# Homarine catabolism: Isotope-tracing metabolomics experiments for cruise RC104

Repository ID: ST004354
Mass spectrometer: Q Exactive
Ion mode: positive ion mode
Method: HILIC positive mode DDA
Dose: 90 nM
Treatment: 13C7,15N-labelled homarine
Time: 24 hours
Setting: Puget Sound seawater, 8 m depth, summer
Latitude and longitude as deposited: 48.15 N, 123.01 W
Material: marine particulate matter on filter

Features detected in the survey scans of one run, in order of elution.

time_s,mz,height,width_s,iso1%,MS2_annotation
60,107.9671,6.5e4,71,-,
76,568.2962,4.9e5,18,26,
79,464.2524,5.1e4,15,17,
84,314.2687,5.8e4,19,22,C18H36NO3+
84,334.2374,5.1e4,16,21,
85,380.2792,1.9e5,22,24,C22H38NO4+
85,273.1847,1.9e5,18,17,C18H25O2+
85,289.1796,1.5e5,22,22,
85,336.2530,1.0e5,15,23,
85,275.2004,9.9e4,21,17,
85,269.2109,9.0e4,18,13,C16H29O3+
85,408.2225,7.6e4,33,21,
87,392.1912,2.8e5,31,17,C17H30NO9+
87,514.2857,2.2e5,33,25,C22H44NO12+
87,291.1952,1.1e5,24,21,
87,317.2108,9.8e4,30,21,
87,364.1962,9.4e4,30,17,
87,378.2636,7.5e4,22,26,
87,384.2953,7.4e4,30,21,
88,352.2479,2.1e5,22,23,C20H34NO4+
88,315.1953,8.6e4,24,25,
88,324.2166,8.4e4,21,20,C18H30NO4+
90,354.2635,1.1e5,21,20,
90,299.2003,1.0e5,25,-,C20H27O2+
90,263.1640,9.4e4,22,22,C16H23O3+
90,91.0547,5.9e4,39,-,
91,247.1691,8.4e4,16,17,
93,396.2742,7.3e4,24,-,
93,496.2750,5.5e4,19,26,
94,468.2438,1.2e5,22,27,C20H38NO11+
94,326.2323,1.0e5,22,21,
94,410.2017,6.4e4,21,21,
94,368.2429,5.9e4,27,-,
94,348.2014,5.6e4,30,-,
94,298.2010,4.9e4,18,-,
97,320.1701,1.6e6,28,15,C14H26NO7+
97,350.2170,1.4e5,19,16,
97,309.2269,1.1e5,27,14,C15H33O6+
97,322.1857,1.0e5,22,13,
97,287.1486,9.5e4,21,16,C14H23O6+
97,217.1069,9.2e4,21,11,C10H17O5+
97,294.1909,7.3e4,18,-,
97,324.2377,6.1e4,25,-,
99,266.1596,1.4e6,19,12,C11H24NO6+
99,249.1331,7.3e5,19,10,C11H21O6+
99,99.0444,7.3e5,21,5,
99,251.1851,1.8e5,22,13,
99,326.2534,8.2e4,28,22,C15H36NO6+
99,324.2014,5.1e4,24,-,
100,338.1805,2.1e6,15,15,
100,366.2120,7.7e4,15,-,
100,321.1541,7.6e4,15,17,
100,370.2068,5.7e4,22,15,
102,460.2754,7.9e4,22,-,C19H42NO11+
103,370.2585,9.6e4,23,-,C20H36NO5+
103,308.1701,8.1e4,13,13,C13H26NO7+
103,398.2897,6.2e4,22,27,
106,99.0920,9.2e4,24,-,
106,279.1701,5.0e4,21,22,
108,156.1382,1.2e5,25,-,
108,245.1858,1.1e5,19,15,
108,193.1434,8.3e4,16,-,
108,328.1962,7.7e4,19,17,C13H30NO8+
109,210.1699,5.9e4,19,-,
112,284.1701,3.6e5,19,11,C11H26NO7+
112,267.1435,1.8e5,18,10,C11H23O7+
112,244.1905,1.2e5,16,13,C13H26NO3+
112,226.1799,9.4e4,19,15,C13H24NO2+
112,289.2482,5.1e4,18,-,
113,344.2275,7.5e4,19,14,C14H30O8 [M+NH4]+
115,117.0548,5.9e4,24,-,
115,215.1752,4.8e4,22,-,
116,300.2013,1.1e5,19,13,C12H26O7 [M+NH4]+
119,218.2113,6.0e4,31,15,
121,231.1701,1.3e5,21,13,
121,302.1959,1.1e5,18,19,
121,167.1066,5.5e4,23,-,C10H15O2+
122,239.1486,1.5e5,18,13,
122,256.1751,1.1e5,18,-,
122,216.1593,5.8e4,18,15,
128,453.3431,1.2e5,25,26,C24H45N4O4+
128,217.1044,7.6e4,16,-,
130,195.1225,1.2e7,16,9,
130,212.1490,3.1e6,16,8,
130,114.0915,1.9e6,22,-,
130,240.1803,3.6e5,14,10,
130,133.0859,3.0e5,16,6,
130,177.1120,1.8e5,16,8,
130,130.0863,1.7e5,21,6,
130,89.0602,1.3e5,19,-,
130,174.1123,5.4e4,22,-,
131,356.1910,1.3e5,12,14,C14H30NO9+
131,352.1961,7.8e4,14,21,
131,307.1172,6.6e4,13,20,C16H19O6+
131,340.2591,5.2e4,19,18,
133,300.1649,5.3e4,14,14,C11H26NO8+
138,217.1544,6.0e4,12,-,
140,292.1750,2.0e5,8,15,
140,115.0949,1.2e5,22,-,
140,229.1068,9.7e4,10,14,
140,396.2741,5.6e4,16,29,C22H38NO5+
140,264.1439,5.2e4,10,-,
143,202.1800,1.7e6,15,10,4-Hydroxy-1-(2-hydroxyethyl)-2;2;6;6-tetramethylpiperidine; C11H23NO2 [M+H]+
143,227.1751,4.2e5,11,13,C12H23N2O2+
143,312.1648,1.5e5,5,-,
143,110.0603,1.5e5,23,6,
143,138.0912,1.3e5,24,9,
143,295.1649,8.7e4,9,26,
143,229.1544,5.9e4,9,-,
144,284.1700,3.1e6,5,11,C11H26NO7+
144,217.1069,1.8e6,5,10,
144,280.1751,1.6e6,5,12,
144,252.1439,1.3e6,5,10,C10H22NO6+
144,267.1435,1.1e6,5,11,C11H23O7+
144,151.0964,9.1e5,8,6,C6H15O4+
144,168.1229,7.6e5,8,6,
144,173.0807,6.9e5,5,6,
144,235.1174,6.4e5,5,-,C10H19O6+
144,203.1389,5.7e5,5,12,
144,249.1330,3.7e5,8,-,C11H21O6+
144,100.0760,3.1e5,38,5,
144,99.0444,2.6e5,5,-,
144,298.1492,1.9e5,5,-,
144,312.2013,1.7e5,4,-,
144,257.0992,1.5e5,5,-,
144,237.1231,1.4e5,6,-,
144,155.0701,1.3e5,5,-,
144,111.0443,1.1e5,5,-,
144,233.1494,1.1e5,7,-,
144,196.1542,5.6e4,8,-,
144,485.3329,5.5e4,5,-,
144,120.0809,5.3e4,6,-,
144,274.1758,4.9e4,6,-,
144,325.2118,4.8e4,4,-,
144,314.1804,4.8e4,5,-,
144,246.1333,4.7e4,5,-,
145,132.1019,1.0e5,12,-,
145,342.1754,6.9e4,7,-,
145,372.2488,5.3e4,5,-,
152,257.1129,1.4e5,28,12,C11H17N2O5+
155,128.9535,1.5e5,143,-,
164,260.1126,1.8e5,33,13,C11H18NO6+
165,96.0448,4.4e5,30,5,
171,99.0557,6.0e4,33,-,
171,123.0554,5.8e4,33,10,
199,163.1327,1.2e5,33,-,
201,87.0558,1.1e5,24,4,
216,139.0501,1.4e5,30,7,C6H7N2O2+
219,121.0397,1.5e5,31,-,
228,189.1232,5.1e4,55,11,
229,252.1088,4.3e5,37,13,Deoxyadenosine; C10H13N5O3 [M+H]+
231,136.0617,1.4e5,38,8,
231,125.0427,4.9e4,29,15,
234,116.0708,4.8e4,29,-,
235,124.0393,7.0e5,31,-,
235,150.1124,8.0e4,44,-,
244,214.0643,1.6e5,32,9,
244,219.1337,4.6e4,45,11,
257,209.1018,5.3e4,32,-,
259,154.0531,1.1e5,31,6,
291,163.1327,1.3e5,88,-,
298,268.1037,1.4e6,34,13,
298,269.1007,9.3e4,30,-,
307,107.9671,1.3e5,70,-,
307,138.0683,7.8e4,15,15,
307,141.0657,6.3e4,31,-,
308,137.0587,5.8e5,29,-,
308,139.0591,3.2e5,28,-,
308,140.0624,2.4e5,28,-,
308,141.0594,8.5e4,28,-,
310,139.0528,6.5e4,25,-,
311,136.0617,6.9e6,29,0,C5H6N5+
311,137.0650,5.3e5,31,-,
311,139.0654,2.0e5,29,-,
313,140.0561,9.3e4,29,-,
313,142.0629,5.1e4,26,-,
316,182.0811,1.5e5,29,11,C9H12NO3+
317,198.0793,6.1e4,26,-,
324,163.1327,1.3e5,33,-,
324,200.0487,6.5e4,37,-,C7H10N3O2S+
343,139.0518,4.6e4,8,-,
345,84.0579,4.9e4,12,-,
349,196.1078,8.2e4,13,-,
349,139.0518,7.4e4,7,-,
349,60.0644,5.2e4,59,-,
350,100.0760,1.1e5,21,-,
352,154.0530,4.2e5,22,-,
353,199.1109,1.3e5,19,7,
353,212.1432,5.8e4,275,-,
358,96.0446,6.2e4,6,-,
359,145.9823,6.0e4,6,-,
362,143.0653,1.9e6,12,-,
362,146.1072,7.8e4,17,-,
363,147.0759,1.0e5,26,-,
363,138.4750,7.7e4,10,-,
363,84.0579,5.8e4,33,-,
364,101.0826,7.9e5,25,-,
364,94.0655,4.2e5,27,7,
364,125.0742,2.1e5,24,-,
364,64.0165,1.9e5,52,-,
